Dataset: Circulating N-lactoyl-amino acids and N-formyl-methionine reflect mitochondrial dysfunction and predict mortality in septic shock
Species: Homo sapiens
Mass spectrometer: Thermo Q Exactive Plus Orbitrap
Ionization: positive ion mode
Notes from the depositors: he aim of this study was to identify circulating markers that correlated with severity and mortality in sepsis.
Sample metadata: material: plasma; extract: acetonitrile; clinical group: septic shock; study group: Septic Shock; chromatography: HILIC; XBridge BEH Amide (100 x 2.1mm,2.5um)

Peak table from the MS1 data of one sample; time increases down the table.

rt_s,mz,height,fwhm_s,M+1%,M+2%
414,271.090,6.5e4,6,-,-
414,386.124,6.2e4,67,-,-
414,135.096,5.9e4,21,-,-
414,749.013,5.7e4,7,-,-
414,392.981,5.4e4,75,-,-
414,156.083,5.4e4,12,-,-
414,727.029,5.4e4,13,-,-
414,334.137,5.2e4,17,-,-
414,733.046,5.1e4,15,-,-
414,330.098,4.8e4,42,-,-
416,157.080,6.0e5,28,9,-
416,450.158,2.5e5,5,-,-
416,522.203,2.1e5,9,21,-
416,342.189,1.7e5,5,-,-
416,176.103,1.3e5,17,-,-
416,403.008,1.2e5,16,-,-
416,350.229,1.0e5,6,-,-
416,478.993,9.4e4,17,-,-
416,390.982,8.5e4,20,-,-
416,111.075,8.1e4,27,-,-
416,365.105,7.7e4,11,-,-
416,320.035,7.0e4,12,-,-
416,289.072,7.0e4,69,-,-
416,277.139,6.3e4,12,-,-
416,156.069,6.2e4,10,-,-
416,263.038,6.0e4,32,-,-
416,260.074,5.8e4,12,-,-
416,261.077,5.6e4,43,-,-
416,288.088,4.9e4,67,-,-
416,682.064,4.6e4,16,-,-
417,232.141,9.5e4,7,-,-
417,511.163,7.2e4,7,-,-
417,325.113,6.6e4,7,-,-
417,85.028,4.7e4,11,-,-
418,331.148,5.1e5,10,11,-
418,527.158,4.4e5,7,20,-
418,317.132,2.3e5,7,-,-
418,347.122,1.9e5,9,-,-
418,543.132,1.8e5,7,-,-
418,300.167,1.1e5,7,-,-
418,333.106,8.6e4,7,-,-
418,323.152,8.4e4,6,-,-
418,501.199,6.8e4,21,-,-
418,353.142,6.4e4,9,-,-
418,198.085,6.0e4,13,-,-
418,262.081,5.8e4,14,-,-
418,199.069,5.8e4,15,-,-
418,218.150,5.1e4,5,-,-
418,261.088,4.4e4,10,-,-
419,239.139,1.1e5,6,-,-
419,157.074,9.6e4,27,-,-
419,203.053,7.0e4,42,-,-
419,151.048,6.6e4,24,-,-
419,436.983,4.6e4,16,-,-
421,169.058,4.8e5,24,7,-
421,178.059,3.8e5,32,7,-
421,174.087,9.0e4,33,-,-
421,194.033,8.7e4,28,-,-
421,707.743,7.8e4,8,70,-
421,436.143,6.0e4,5,-,-
421,332.193,5.7e4,5,-,-
421,377.146,5.1e4,14,-,-
421,716.725,4.7e4,9,63,-
421,360.047,4.7e4,45,-,-
421,412.964,4.4e4,15,-,-
421,319.161,4.4e4,9,-,-
421,446.136,4.3e4,62,-,-
422,247.140,4.2e5,8,-,-
422,114.066,4.1e5,71,-,-
422,255.134,2.5e5,6,-,-
422,234.918,2.1e5,65,-,-
422,185.032,1.8e5,18,-,-
422,219.134,6.4e4,6,-,-
422,108.056,4.7e4,79,-,-
423,315.186,5.9e5,6,6,-
423,291.155,1.7e5,6,-,-
423,324.165,8.8e4,6,-,-
423,208.100,8.3e4,18,-,-
423,274.910,7.2e4,57,-,-
423,375.099,7.1e4,66,-,-
423,297.175,6.1e4,10,-,-
424,304.162,1.0e5,6,-,-
426,306.977,5.3e4,30,-,-
430,241.031,9.6e5,18,6,9
430,233.150,5.7e5,6,9,-
430,263.013,2.8e5,30,7,-
430,278.987,1.2e5,19,-,-
430,148.061,8.6e4,39,-,-
430,144.102,7.3e4,10,-,-
430,119.082,4.3e4,71,-,-
431,724.723,1.0e6,14,81,-
431,120.066,3.6e5,21,5,-
431,225.124,3.6e5,8,11,4
431,204.135,3.5e5,9,8,-
431,226.116,1.9e5,12,7,-
431,239.002,1.5e5,61,-,-
431,281.049,1.2e5,54,-,-
431,120.011,9.2e4,44,-,-
431,736.714,9.0e4,12,61,-
431,735.714,9.0e4,13,68,-
431,284.995,8.6e4,36,-,-
431,78.046,8.4e4,23,-,-
431,182.081,8.1e4,31,-,-
431,106.050,7.4e4,21,-,-
431,242.090,7.2e4,14,-,-
431,193.010,5.7e4,16,-,-
431,226.988,5.1e4,72,-,-
432,109.060,3.9e5,19,-,-
432,93.065,3.8e5,29,-,-
432,90.055,2.1e5,41,-,-
432,196.010,1.5e5,14,-,-
432,133.061,1.0e5,28,-,-
432,132.102,7.3e4,57,-,-
432,87.046,5.3e4,87,-,-
433,168.946,2.2e5,70,-,-
433,302.135,9.0e4,17,-,-
433,254.976,5.5e4,57,-,-
435,251.160,1.9e5,8,-,-
435,257.180,8.5e4,8,-,-
435,166.086,7.0e4,27,-,-
435,276.156,5.8e4,21,-,-
435,297.022,4.5e4,52,-,-
436,164.921,1.2e5,68,-,-
436,250.949,5.1e4,71,-,-
437,170.093,1.1e6,43,-,-
437,76.039,7.3e4,23,-,-
439,184.074,5.6e5,23,-,-
439,290.171,4.8e4,8,-,-
443,304.162,1.6e5,9,13,-
443,263.160,9.8e4,13,-,-
443,288.167,6.4e4,8,-,-
443,206.055,4.8e4,23,-,-
444,272.172,1.3e5,10,-,-
445,279.155,5.2e4,13,-,-
447,184.920,8.2e4,69,-,-
447,250.892,8.1e4,66,-,-
447,184.108,4.4e4,16,-,-
448,142.939,7.3e4,70,-,-
449,144.928,5.5e5,34,-,-
452,203.139,9.7e4,10,-,-
453,188.116,1.1e5,6,-,-
453,375.224,6.5e4,6,-,-
454,204.148,2.0e5,12,-,-
454,158.129,7.3e4,12,-,-
454,172.108,5.7e4,10,-,-
456,244.166,7.6e4,12,-,-
456,259.140,5.0e4,14,-,-
457,684.256,7.2e4,8,-,-
458,689.211,1.7e5,9,26,-
460,242.642,6.6e4,8,-,-
461,399.145,1.8e5,21,16,-
462,144.928,6.0e5,34,-,-
462,258.980,5.8e4,64,-,-
462,146.926,4.6e4,70,-,-
466,313.120,1.9e5,10,28,-
466,233.150,4.3e4,12,-,-
469,188.140,1.4e5,10,-,-
470,279.686,5.8e4,17,28,-
471,236.998,1.3e5,114,-,-
471,174.124,1.1e5,21,-,-
471,78.956,7.4e4,73,-,-
473,339.038,1.2e5,60,-,-
473,361.020,8.4e4,58,-,-
473,186.912,7.5e4,48,-,-
473,160.902,7.0e4,58,-,-
473,306.659,5.3e4,9,-,-
473,289.151,4.5e4,12,-,-
473,221.150,4.5e4,10,-,-
477,220.926,8.1e4,30,-,-
477,239.139,6.3e4,12,-,-
477,204.135,5.4e4,9,-,-
478,224.139,4.8e4,19,-,-
478,144.113,4.4e4,11,-,-
479,88.076,5.0e5,77,-,-
480,151.601,6.2e4,8,-,-
482,75.055,5.3e5,77,3,-
482,114.066,3.3e5,5,-,-
482,175.107,1.3e5,5,-,-
483,127.098,7.3e5,5,6,-
483,175.129,2.6e5,19,-,-
483,145.108,1.3e5,6,-,-
483,175.152,8.8e4,16,-,-
483,325.047,5.0e4,7,-,-
483,118.069,4.9e4,482,-,-
483,154.061,4.5e4,56,-,-
484,197.101,1.0e6,12,7,-
484,219.083,4.7e5,10,6,-
484,100.112,2.0e5,84,-,-
484,217.054,8.7e4,14,-,-
484,116.074,7.3e4,17,-,-
484,179.090,6.6e4,14,-,-
484,253.096,6.5e4,15,-,-
484,371.213,6.3e4,10,-,-
484,133.101,6.1e4,34,-,-
484,520.121,5.3e4,14,-,-
484,241.065,4.8e4,9,-,-
484,148.108,4.6e4,6,-,-
485,158.093,5.3e5,17,7,-
485,177.061,2.6e5,29,-,-
485,155.080,2.0e5,5,-,-
485,213.075,1.7e5,15,-,-
485,157.108,1.3e5,11,-,-
485,235.057,1.1e5,10,-,-
485,74.024,7.2e4,9,-,-
485,114.103,5.5e4,21,-,-
485,176.391,5.4e4,9,-,-
485,73.063,5.3e4,5,-,-
485,173.861,5.2e4,9,-,-
485,116.082,4.9e4,48,-,-
487,246.181,8.4e5,9,13,-
487,123.594,6.3e4,5,-,-
487,146.093,4.4e4,11,-,-
488,127.098,6.5e5,9,-,-
488,70.065,4.1e5,27,8,-
488,349.230,1.7e5,10,-,-
488,112.087,1.5e5,16,-,-
488,175.106,1.5e5,10,-,-
488,145.108,1.2e5,5,-,-
488,252.134,1.2e5,10,-,-
488,85.076,8.5e4,30,-,-
489,191.139,9.5e5,15,8,-
489,175.112,6.0e5,14,-,-
489,102.091,4.9e5,11,6,-
489,114.066,3.5e5,9,-,-
489,155.079,2.5e5,28,-,-
489,128.071,1.7e5,39,-,-
489,175.196,1.7e5,7,-,-
489,231.069,1.1e5,25,-,-
489,373.179,1.1e5,11,-,-
489,142.086,9.5e4,15,-,-
489,221.066,8.6e4,11,-,-
489,345.148,7.5e4,14,-,-
489,245.085,6.5e4,12,-,-
489,117.102,6.4e4,19,-,-
489,365.188,5.1e4,10,-,-
489,125.107,4.7e4,17,-,-
489,213.121,4.3e4,9,-,-
490,98.096,7.6e5,6,7,-
490,205.092,4.3e5,11,-,-
490,144.102,3.8e5,17,-,-
490,162.126,3.4e5,11,6,-
490,116.107,3.0e5,12,8,-
490,129.102,2.7e5,21,8,36
490,113.107,2.6e5,10,-,-
490,146.980,1.2e5,258,-,-
490,273.080,1.1e5,23,-,-
490,175.199,9.9e4,20,-,-
490,199.084,9.8e4,11,-,-
490,351.198,8.3e4,11,-,-
490,303.069,7.0e4,10,-,-
490,321.250,5.6e4,6,-,-
492,183.110,7.2e5,11,7,-
492,100.076,2.6e5,97,-,-
492,207.051,1.5e5,19,-,-
492,175.041,1.4e5,16,-,-
492,289.054,9.2e4,19,-,-
492,175.134,7.1e4,19,-,-
492,116.066,4.7e4,16,-,-
493,169.095,1.1e6,19,6,-
493,191.077,1.0e6,19,8,-
493,148.116,8.3e5,21,3,-
493,161.123,3.0e5,12,-,-
493,359.164,1.5e5,12,15,-
493,514.097,1.1e5,25,30,-
493,143.118,9.9e4,20,-,-
493,171.053,6.2e4,23,-,-
493,239.106,5.9e4,19,-,-
493,337.182,5.4e4,11,-,-
493,485.144,5.3e4,19,-,-
493,375.138,4.7e4,12,-,-
493,133.092,4.7e4,20,-,-
493,190.157,4.4e4,9,-,-
494,99.092,1.8e5,20,-,-
494,185.069,1.4e5,17,-,-
494,492.114,9.1e4,24,-,-
494,311.035,7.2e4,19,-,-
494,112.076,6.2e4,23,-,-
494,130.092,5.6e4,14,-,-
494,528.112,4.4e4,11,-,-
495,179.128,4.6e5,11,17,-
495,357.249,3.5e5,10,20,-
495,260.197,2.9e5,9,17,-
495,297.041,6.2e4,25,-,-
496,147.119,9.2e4,15,-,-
496,147.107,8.6e4,16,-,-
496,536.078,7.4e4,24,-,-
496,133.103,6.2e4,42,-,-
496,116.075,5.9e4,20,-,-
498,102.091,4.5e5,5,-,-
499,133.092,5.6e4,27,-,-
500,97.076,8.8e4,71,-,-
502,75.055,5.5e5,24,-,-
502,114.066,3.4e5,140,-,-
502,134.094,6.3e4,39,-,-
503,144.982,2.5e5,261,-,-
503,126.091,5.3e4,13,-,-
505,99.067,8.4e4,362,-,-
507,128.954,1.0e6,9,-,-
507,185.129,8.3e4,9,-,-
507,369.249,4.6e4,11,-,-
513,175.136,1.0e5,14,-,-
513,175.150,6.2e4,13,-,-
514,175.138,1.2e5,9,-,-
514,175.152,8.6e4,12,-,-
514,197.126,7.9e4,13,-,-
514,175.134,5.1e4,9,-,-
514,177.148,4.8e4,12,-,-
516,130.123,1.1e5,13,-,-
519,168.946,8.6e4,201,-,-
521,128.954,9.7e5,9,-,-
522,110.071,3.0e5,161,-,-
523,175.113,6.6e4,19,-,-
523,154.061,4.4e4,22,-,-
528,128.954,8.5e5,23,-,-
528,298.188,2.5e5,15,13,-
538,389.973,5.6e5,80,-,-
538,104.071,4.0e5,496,-,-
538,405.947,1.4e5,80,15,-
538,487.951,1.1e5,86,-,-
538,98.071,7.6e4,328,-,-
538,467.951,5.8e4,86,-,-
538,509.933,4.4e4,97,-,-
538,198.037,4.3e4,84,-,-
540,302.020,1.4e5,64,11,-
540,214.032,1.2e5,124,-,-
540,471.977,9.8e4,77,-,-
541,367.991,1.1e6,73,12,2
541,159.149,3.9e5,28,9,-
541,344.014,2.4e5,64,12,-
541,383.965,1.5e5,74,16,-
541,712.994,1.1e5,47,40,-
541,324.002,9.8e4,65,-,-
541,734.975,9.2e4,49,37,-
541,445.969,6.5e4,81,-,-
541,315.065,5.5e4,55,-,-
541,691.011,4.5e4,40,-,-
542,708.038,6.6e4,46,29,-
546,317.085,1.7e5,58,-,-
546,390.976,7.0e4,76,-,-
546,315.099,6.6e4,58,-,-
552,465.969,1.1e5,86,14,-
552,363.036,8.9e4,65,-,-
552,443.986,8.8e4,77,-,-
552,365.996,7.3e4,72,-,-
552,348.014,7.0e4,60,-,-
554,331.054,2.7e5,58,-,-
554,756.957,5.4e4,55,34,-
554,387.978,4.4e4,73,-,-
559,128.954,7.9e5,21,-,-
559,315.095,5.5e4,54,-,-
559,236.096,5.3e4,59,-,-
576,89.035,1.3e5,478,-,-
580,128.954,8.5e5,12,-,-
591,128.954,9.3e5,12,-,-
602,128.954,9.3e5,10,-,-
608,128.954,9.2e5,16,-,-
616,234.918,6.1e4,141,-,-
625,128.954,9.7e5,27,-,-
625,361.020,6.3e4,131,-,-
629,218.937,4.5e4,322,-,-
638,88.076,5.3e5,222,-,-
638,114.066,2.6e5,12,-,-
646,175.119,7.5e5,11,-,-
647,114.066,2.3e5,8,-,-
661,242.908,6.5e4,194,-,-
662,164.930,2.7e5,195,-,-
663,175.119,6.7e5,37,-,-
663,142.948,5.2e5,121,-,-
663,220.926,2.5e5,220,-,-
663,114.066,2.3e5,33,-,-
663,180.904,7.7e4,198,-,-
663,236.899,4.5e4,194,-,-
671,262.907,6.8e4,174,-,-
688,142.948,5.3e5,8,-,-
689,114.066,2.3e5,14,-,-
689,158.922,6.0e4,200,-,-
700,156.077,4.6e5,20,-,-
709,114.066,2.1e5,10,-,-
713,142.948,5.3e5,22,-,-
718,114.066,2.3e5,13,-,-
722,298.903,5.6e4,248,-,-
723,142.948,4.8e5,76,-,-
733,88.076,4.6e5,41,-,-
733,114.066,2.2e5,11,-,-
738,276.921,6.1e4,184,-,-
739,114.066,2.3e5,11,-,-
739,188.176,5.0e4,51,-,-
746,116.071,3.5e5,123,-,-
750,215.016,2.8e5,170,-,-
750,300.892,5.9e4,120,-,-
758,88.076,4.0e5,7,-,-
759,114.066,2.0e5,33,-,-
791,119.086,1.9e5,158,-,-
791,180.087,1.1e5,207,-,-
791,203.053,1.1e5,121,-,-
791,288.196,5.2e4,117,-,-
792,135.081,2.1e5,150,-,-
792,144.066,7.9e4,407,-,-
792,132.075,5.0e4,131,-,-
792,186.107,4.9e4,117,-,-
